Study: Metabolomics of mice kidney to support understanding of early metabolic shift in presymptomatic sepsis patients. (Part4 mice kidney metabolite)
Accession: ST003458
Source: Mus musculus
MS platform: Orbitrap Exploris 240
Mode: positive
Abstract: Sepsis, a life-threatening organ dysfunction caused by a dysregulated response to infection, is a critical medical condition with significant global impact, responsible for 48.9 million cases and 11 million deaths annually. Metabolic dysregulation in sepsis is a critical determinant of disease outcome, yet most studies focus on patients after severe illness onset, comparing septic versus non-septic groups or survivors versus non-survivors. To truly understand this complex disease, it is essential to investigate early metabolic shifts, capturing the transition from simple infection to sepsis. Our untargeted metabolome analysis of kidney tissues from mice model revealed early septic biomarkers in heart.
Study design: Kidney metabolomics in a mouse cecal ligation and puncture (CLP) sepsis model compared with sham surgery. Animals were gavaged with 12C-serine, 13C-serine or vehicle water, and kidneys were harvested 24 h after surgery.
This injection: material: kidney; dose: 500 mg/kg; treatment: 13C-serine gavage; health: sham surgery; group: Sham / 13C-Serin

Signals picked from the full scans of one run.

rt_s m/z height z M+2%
64 116.071 6.1e5 - -
64 133.097 5.8e5 - -
64 115.087 2.1e5 - -
64 420.246 1.8e5 - -
65 174.938 1.8e6 - -
65 298.187 1.0e6 1 -
65 304.895 3.3e5 - -
65 142.948 1.8e6 - -
65 124.923 1.2e6 - -
65 158.922 1.1e6 - -
65 174.896 1.1e6 - -
65 198.876 7.9e5 - -
65 278.881 7.7e5 - -
65 316.879 7.1e5 - -
65 120.966 6.9e5 - -
65 300.863 6.8e5 - -
65 316.837 5.9e5 - -
65 262.907 5.3e5 - -
65 276.871 5.1e5 - -
65 182.902 4.3e5 - -
65 294.855 3.9e5 - -
65 84.911 3.4e5 - -
65 284.889 3.4e5 - -
65 209.049 3.1e5 - -
65 156.042 2.1e5 - -
66 96.922 1.5e6 - -
67 243.109 8.6e5 1 -
67 263.013 6.5e5 - -
67 84.081 5.3e5 - -
67 278.987 4.6e5 - -
67 204.134 2.8e5 - -
67 303.214 2.8e5 - -
67 234.145 2.6e5 - -
67 261.156 2.5e5 - -
67 129.102 1.9e5 - -
67 177.123 1.9e5 - -
67 284.995 1.8e5 - -
67 169.986 1.7e6 - -
67 185.960 1.7e6 - -
67 218.150 1.6e6 - -
67 285.121 1.1e6 - -
67 201.934 7.1e5 - -
67 326.108 6.3e5 1 -
67 217.032 5.7e5 - -
67 173.021 5.5e5 - -
67 213.098 5.1e5 - -
67 161.128 4.5e5 - -
67 98.984 3.7e5 - -
67 195.003 3.5e5 - -
67 194.033 2.8e5 - -
67 181.071 2.0e5 - -
67 171.017 2.0e5 - -
68 133.061 1.8e6 1 -
68 163.978 9.4e5 - -
68 398.033 7.7e5 - -
68 116.034 7.0e5 - -
68 178.059 6.4e5 - -
68 74.024 5.2e5 - -
68 256.129 3.7e5 - -
68 155.043 3.4e5 - -
68 273.019 3.2e5 - -
68 212.077 2.8e5 - -
68 420.015 2.8e5 - -
68 87.055 2.8e5 - -
68 127.021 2.4e5 - -
68 150.000 2.1e5 - -
68 435.989 1.8e5 - -
69 108.011 1.0e6 - -
69 310.113 1.0e6 1 -
69 157.074 4.1e5 - -
69 95.060 3.9e5 - -
69 196.968 3.7e5 - -
69 262.140 3.2e5 - -
69 376.051 3.2e5 - -
69 523.048 3.1e5 - -
69 83.060 2.0e5 - -
69 414.008 1.9e5 - -
69 539.022 1.8e5 - -
69 282.155 8.1e5 - -
69 373.068 4.1e5 - -
69 193.082 2.9e5 - -
69 238.119 2.2e5 - -
69 375.066 1.9e5 - -
70 290.100 1.2e6 - -
70 219.134 1.1e6 - -
70 175.144 8.5e5 - -
70 248.160 7.2e5 - -
70 102.091 4.2e5 - -
70 249.145 4.1e5 - -
70 216.063 3.6e5 - -
70 292.103 1.9e5 - -
71 262.151 9.5e5 - -
71 184.064 8.3e5 - -
71 276.155 6.5e5 - -
71 279.155 5.4e5 - -
71 189.980 4.7e5 - -
71 101.071 2.2e5 - -
71 291.155 2.0e5 - -
71 148.097 2.0e5 - -
71 257.124 3.8e5 - -
